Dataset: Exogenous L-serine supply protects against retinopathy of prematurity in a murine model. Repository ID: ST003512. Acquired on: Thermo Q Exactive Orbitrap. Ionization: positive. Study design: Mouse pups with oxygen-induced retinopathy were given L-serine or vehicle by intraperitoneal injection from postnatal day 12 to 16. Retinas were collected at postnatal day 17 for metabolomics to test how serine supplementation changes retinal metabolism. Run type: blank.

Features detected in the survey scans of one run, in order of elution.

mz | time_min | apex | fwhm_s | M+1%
138.091 | 23.51 | 5.9e3 | 133 | -
164.128 | 23.51 | 5.9e3 | 54 | -
173.128 | 23.56 | 1.1e4 | 55 | -
161.096 | 23.56 | 7.0e3 | 47 | -
310.850 | 23.58 | 6.4e3 | 64 | -
242.907 | 23.63 | 6.0e3 | 7 | -
144.138 | 23.63 | 5.9e3 | 47 | -
163.075 | 23.67 | 6.5e3 | 116 | -
294.876 | 23.69 | 2.1e4 | 196 | -
234.910 | 23.69 | 1.6e4 | 145 | -
260.196 | 23.69 | 1.6e4 | 37 | -
318.913 | 23.69 | 1.1e4 | 137 | -
184.060 | 23.69 | 7.1e3 | 50 | -
158.922 | 23.69 | 6.0e3 | 144 | -
324.146 | 23.74 | 7.0e3 | 217 | -
258.946 | 23.76 | 1.7e4 | 165 | -
300.844 | 23.81 | 7.2e3 | 18 | -
145.133 | 23.81 | 6.0e3 | 19 | -
81.070 | 23.83 | 6.8e3 | 41 | -
84.424 | 23.86 | 5.8e3 | 13 | -
284.869 | 23.97 | 6.8e3 | 55 | -
309.226 | 23.97 | 6.2e3 | 18 | -
340.895 | 23.99 | 8.7e3 | 119 | -
242.907 | 23.99 | 5.8e3 | 44 | -
97.040 | 24.04 | 6.0e3 | 26 | -
132.077 | 24.04 | 5.9e3 | 28 | -
249.024 | 24.06 | 7.9e3 | 231 | -
202.933 | 24.06 | 7.1e3 | 68 | -
158.117 | 24.09 | 6.3e3 | 166 | -
112.980 | 24.11 | 1.5e4 | 14 | -
202.921 | 24.15 | 1.7e4 | 290 | -
223.027 | 24.15 | 6.5e3 | 10 | -
280.899 | 24.15 | 6.1e3 | 72 | -
105.045 | 24.15 | 6.0e3 | 28 | -
112.076 | 24.18 | 7.0e3 | 102 | -
103.955 | 24.20 | 5.7e4 | 14 | -
240.918 | 24.22 | 1.5e4 | 296 | -
144.102 | 24.25 | 3.6e4 | 34 | -
142.086 | 24.25 | 6.6e3 | 26 | -
246.023 | 24.27 | 6.9e3 | 117 | -
268.893 | 24.29 | 6.4e3 | 134 | -
137.107 | 24.29 | 6.2e3 | 199 | -
98.060 | 24.31 | 5.8e3 | 25 | -
103.955 | 24.34 | 5.6e4 | 12 | -
144.138 | 24.36 | 6.0e3 | 15 | -
184.060 | 24.38 | 7.0e3 | 102 | -
173.080 | 24.41 | 7.4e3 | 39 | -
112.931 | 24.45 | 7.0e3 | 108 | -
290.867 | 24.50 | 8.5e3 | 65 | -
103.087 | 24.50 | 6.1e3 | 87 | -
122.008 | 24.52 | 8.0e3 | 29 | -
153.091 | 24.52 | 6.9e3 | 79 | -
177.127 | 24.52 | 6.8e3 | 33 | -
213.126 | 24.55 | 6.3e3 | 75 | -
103.955 | 24.57 | 5.3e4 | 12 | -
353.935 | 24.57 | 6.1e3 | 90 | -
264.954 | 24.61 | 1.4e4 | 209 | -
163.075 | 24.61 | 6.1e3 | 34 | -
74.109 | 24.64 | 1.3e4 | 57 | -
142.086 | 24.64 | 6.3e3 | 25 | -
402.898 | 24.64 | 5.9e3 | 51 | -
298.021 | 24.66 | 8.5e3 | 220 | -
372.854 | 24.73 | 5.8e3 | 34 | -
236.899 | 24.75 | 1.2e4 | 146 | -
114.055 | 24.75 | 6.6e3 | 355 | -
314.876 | 24.75 | 6.2e3 | 26 | -
156.102 | 24.75 | 6.0e3 | 77 | -
300.843 | 24.78 | 6.3e3 | 26 | -
176.147 | 24.80 | 7.6e3 | 54 | -
145.013 | 24.82 | 2.0e4 | 46 | -
74.108 | 24.82 | 1.5e4 | 30 | -
330.008 | 24.85 | 6.5e3 | 10 | -
156.149 | 24.85 | 5.9e3 | 7 | -
315.300 | 24.87 | 8.8e3 | 110 | -
74.086 | 24.89 | 1.3e4 | 30 | -
192.159 | 24.89 | 6.3e3 | 153 | -
374.999 | 24.89 | 6.0e3 | 36 | -
97.065 | 24.91 | 7.7e3 | 166 | -
420.331 | 24.91 | 6.7e3 | 88 | -
267.108 | 24.91 | 6.4e3 | 77 | -
90.055 | 24.91 | 6.1e3 | 76 | -
293.062 | 24.94 | 1.2e4 | 166 | -
184.180 | 24.94 | 8.3e3 | 252 | -
122.008 | 24.94 | 7.1e3 | 36 | -
75.056 | 24.94 | 6.4e3 | 36 | -
124.041 | 24.94 | 6.3e3 | 25 | -
87.045 | 24.96 | 7.1e3 | 131 | -
91.087 | 24.98 | 1.2e4 | 102 | -
213.159 | 25.10 | 7.0e3 | 132 | -
163.075 | 25.10 | 5.9e3 | 19 | -
201.005 | 25.12 | 6.4e3 | 66 | -
156.149 | 25.12 | 6.0e3 | 41 | -
74.085 | 25.14 | 1.5e4 | 18 | -
84.425 | 25.14 | 6.1e3 | 7 | -
85.040 | 25.17 | 7.4e3 | 100 | -
144.950 | 25.21 | 1.9e4 | 18 | -
146.948 | 25.21 | 9.0e3 | 40 | -
378.861 | 25.23 | 5.8e3 | 8 | -
236.916 | 25.26 | 6.1e3 | 163 | -
180.159 | 25.26 | 6.1e3 | 21 | -
